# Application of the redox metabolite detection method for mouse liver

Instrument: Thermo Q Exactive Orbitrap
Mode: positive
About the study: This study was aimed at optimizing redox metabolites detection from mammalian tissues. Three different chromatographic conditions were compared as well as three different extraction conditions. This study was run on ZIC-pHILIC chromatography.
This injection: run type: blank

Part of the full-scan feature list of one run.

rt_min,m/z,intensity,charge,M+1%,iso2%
19.74,342.169,1.5e4,-,-,-
19.74,234.149,1.4e4,-,-,-
19.74,658.773,1.2e4,-,-,-
19.77,586.785,2.6e4,-,-,-
19.77,280.923,2.5e4,-,-,-
19.77,420.866,2.0e4,-,-,-
19.77,268.190,1.9e4,-,-,-
19.77,570.457,1.8e4,-,-,-
19.77,494.815,1.7e4,-,-,-
19.77,472.833,1.7e4,-,-,-
19.77,121.086,1.6e4,-,-,-
19.77,327.077,1.5e4,-,-,-
19.77,227.200,1.4e4,-,-,-
19.77,227.128,1.3e4,-,-,-
19.77,403.305,1.3e4,-,-,-
19.77,486.864,1.3e4,-,-,-
19.77,424.363,1.1e4,-,-,-
19.79,312.907,2.4e4,-,-,-
19.79,317.191,2.0e4,-,-,-
19.79,530.828,1.9e4,-,-,-
19.79,405.300,1.7e4,-,-,-
19.79,300.910,1.6e4,-,-,-
19.79,293.174,1.5e4,-,-,-
19.79,206.139,1.2e4,-,-,-
19.82,352.900,2.7e4,-,-,-
19.82,412.867,1.8e4,-,-,-
19.82,338.894,1.7e4,-,-,-
19.82,150.091,1.6e4,-,-,-
19.82,262.144,1.5e4,-,-,-
19.84,262.912,2.4e4,-,-,-
19.84,240.943,2.0e4,-,-,-
19.84,125.060,1.8e4,-,-,-
19.84,508.846,1.7e4,-,-,-
19.84,165.091,1.6e4,-,-,-
19.84,124.076,1.5e4,-,-,-
19.87,156.102,2.3e4,-,-,-
19.87,136.076,1.8e4,-,-,-
19.87,580.322,1.7e4,-,-,-
19.87,151.075,1.6e4,-,-,-
19.87,476.198,1.6e4,-,-,-
19.87,124.041,1.4e4,-,-,-
19.87,118.065,1.4e4,-,-,-
19.87,279.180,1.3e4,-,-,-
19.92,450.851,1.8e4,-,-,-
19.92,466.827,1.7e4,-,-,-
19.92,297.925,1.6e4,-,-,-
19.92,98.096,1.3e4,-,-,-
19.95,174.113,2.0e4,-,-,-
19.95,499.205,1.8e4,-,-,-
19.95,75.094,1.6e4,-,-,-
19.95,182.009,1.6e4,-,-,-
19.95,440.837,1.6e4,-,-,-
19.95,309.227,1.5e4,-,-,-
19.95,189.123,1.4e4,-,-,-
19.97,300.201,1.2e4,-,-,-
20.00,278.269,2.4e4,-,-,-
20.00,184.133,1.7e4,-,-,-
20.00,133.101,1.6e4,-,-,-
20.00,211.097,1.3e4,-,-,-
20.00,223.169,1.2e4,-,-,-
20.02,322.295,2.1e4,-,-,-
20.02,191.128,2.0e4,-,-,-
20.02,686.200,2.0e4,-,-,-
20.02,124.059,1.8e4,-,-,-
20.02,220.199,1.5e4,-,-,-
20.02,204.123,1.5e4,-,-,-
20.02,262.165,1.4e4,-,-,-
20.05,550.811,2.3e4,-,-,-
20.05,157.086,2.2e4,-,-,-
20.05,288.195,1.9e4,-,-,-
20.05,208.133,1.6e4,-,-,-
20.05,415.211,1.6e4,-,-,-
20.05,201.160,1.5e4,-,-,-
20.05,406.862,1.3e4,-,-,-
20.07,210.112,2.1e4,-,-,-
20.07,137.071,1.6e4,-,-,-
20.07,166.098,1.6e4,-,-,-
20.07,277.179,1.5e4,-,-,-
20.07,332.331,1.5e4,-,-,-
20.07,239.102,1.4e4,-,-,-
20.10,532.384,2.3e4,-,-,-
20.10,164.128,1.8e4,-,-,-
20.10,124.076,1.7e4,-,-,-
20.10,311.164,1.4e4,-,-,-
20.12,187.945,2.0e4,-,-,-
20.12,344.887,1.9e4,-,-,-
20.12,84.044,1.8e4,-,-,-
20.12,760.219,1.8e4,-,-,-
20.12,75.094,1.6e4,-,-,-
20.12,371.315,1.3e4,-,-,-
20.15,179.128,1.8e4,-,-,-
20.15,125.060,1.8e4,-,-,-
20.15,114.055,1.5e4,-,-,-
20.15,462.857,1.4e4,-,-,-
20.17,266.914,1.6e4,-,-,-
20.17,322.905,1.5e4,-,-,-
20.17,174.947,1.4e4,-,-,-
20.17,539.164,1.2e4,-,-,-
20.20,284.867,2.0e4,-,-,-
20.20,164.107,1.8e4,-,-,-
